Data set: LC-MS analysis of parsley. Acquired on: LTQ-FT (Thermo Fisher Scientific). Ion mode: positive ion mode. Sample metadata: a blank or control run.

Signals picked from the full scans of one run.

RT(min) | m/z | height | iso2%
68.47 | 552.8718 | 1.0e4 | -
68.47 | 502.6095 | 7.5e3 | -
68.47 | 1382.1140 | 6.1e3 | -
68.47 | 394.9079 | 4.7e3 | -
68.47 | 1105.7036 | 4.5e3 | -
68.51 | 343.2661 | 1.0e4 | -
68.58 | 324.2067 | 1.1e4 | -
68.58 | 198.1851 | 5.1e3 | -
68.62 | 394.9138 | 4.6e3 | -
68.62 | 391.2840 | 4.1e3 | -
68.66 | 614.2997 | 1.2e4 | -
68.66 | 691.0866 | 1.0e4 | -
68.66 | 789.8088 | 6.2e3 | -
68.66 | 1105.7253 | 5.2e3 | -
68.69 | 502.6179 | 7.5e3 | -
68.81 | 324.2068 | 1.1e4 | -
68.88 | 691.1156 | 8.9e3 | -
68.88 | 502.6378 | 6.1e3 | -
68.92 | 355.2297 | 4.2e3 | -
68.95 | 789.8246 | 6.4e3 | -
68.95 | 921.4570 | 4.3e3 | -
68.95 | 359.2610 | 4.2e3 | -
68.99 | 614.3199 | 1.2e4 | -
68.99 | 552.8892 | 1.1e4 | -
68.99 | 502.6282 | 7.1e3 | -
68.99 | 394.9235 | 4.4e3 | -
68.99 | 249.2060 | 4.1e3 | -
69.06 | 512.2726 | 5.9e3 | -
69.06 | 460.7364 | 4.3e3 | -
69.10 | 324.2067 | 1.1e4 | -
69.10 | 327.2712 | 8.5e3 | -
69.13 | 381.2429 | 5.2e3 | -
69.13 | 1105.7260 | 4.9e3 | -
69.17 | 614.3016 | 1.3e4 | -
69.17 | 552.8718 | 1.1e4 | -
69.17 | 502.6108 | 7.4e3 | -
69.28 | 552.9068 | 6.7e3 | -
69.28 | 198.1849 | 4.6e3 | -
69.32 | 502.6339 | 7.0e3 | -
69.32 | 789.8405 | 6.1e3 | -
69.32 | 425.3065 | 4.0e3 | -
69.36 | 552.8629 | 1.1e4 | -
69.39 | 394.9179 | 5.5e3 | -
69.39 | 460.7318 | 4.0e3 | -
69.43 | 691.1135 | 1.1e4 | -
69.43 | 1105.7590 | 5.1e3 | -
69.46 | 327.2712 | 8.9e3 | -
69.46 | 381.2429 | 5.4e3 | -
69.46 | 359.2608 | 4.2e3 | -
69.50 | 502.6246 | 8.6e3 | -
69.54 | 502.6401 | 5.3e3 | -
69.57 | 614.3272 | 1.2e4 | -
69.57 | 552.8959 | 1.1e4 | -
69.57 | 394.9276 | 4.5e3 | -
69.65 | 614.2903 | 1.3e4 | -
69.65 | 552.8658 | 1.1e4 | -
69.65 | 691.0730 | 1.1e4 | -
69.65 | 502.6068 | 8.5e3 | -
69.65 | 394.9049 | 4.9e3 | -
69.72 | 324.2068 | 1.2e4 | -
69.72 | 552.8582 | 1.0e4 | -
69.72 | 502.6002 | 6.9e3 | -
69.76 | 614.3154 | 8.5e3 | -
69.79 | 327.2711 | 8.8e3 | -
69.79 | 460.7394 | 4.2e3 | -
69.83 | 395.2217 | 4.0e3 | -
69.87 | 614.2970 | 1.0e4 | -
69.87 | 552.8687 | 7.8e3 | -
69.90 | 691.0805 | 7.8e3 | -
69.94 | 327.2711 | 9.1e3 | -
69.94 | 552.8926 | 7.7e3 | -
69.98 | 355.2297 | 5.0e3 | -
69.98 | 1354.0029 | 4.3e3 | -
70.01 | 552.8720 | 9.4e3 | -
70.01 | 1105.7100 | 4.7e3 | -
70.05 | 614.3038 | 1.2e4 | -
70.05 | 324.2068 | 1.2e4 | -
70.05 | 691.0880 | 1.0e4 | -
70.05 | 502.6135 | 7.0e3 | -
70.05 | 1382.1307 | 5.4e3 | -
70.05 | 921.4387 | 4.3e3 | -
70.05 | 1348.9190 | 4.0e3 | -
70.12 | 381.2430 | 4.0e3 | -
70.16 | 502.6337 | 7.4e3 | -
70.16 | 198.1852 | 5.4e3 | -
70.16 | 1105.7563 | 4.9e3 | -
70.16 | 394.9280 | 4.6e3 | -
70.20 | 552.8979 | 1.1e4 | -
70.20 | 460.7497 | 4.3e3 | -
70.20 | 921.4734 | 4.3e3 | -
70.23 | 614.3329 | 1.1e4 | -
70.23 | 691.1181 | 9.5e3 | -
70.23 | 789.8463 | 5.5e3 | -
70.23 | 359.2609 | 4.4e3 | -
70.23 | 228.1957 | 4.4e3 | -
70.27 | 343.2661 | 8.6e3 | -
70.31 | 614.3001 | 1.4e4 | -
70.31 | 552.8719 | 1.2e4 | -
70.31 | 691.0862 | 1.2e4 | -
70.31 | 502.6124 | 8.6e3 | -
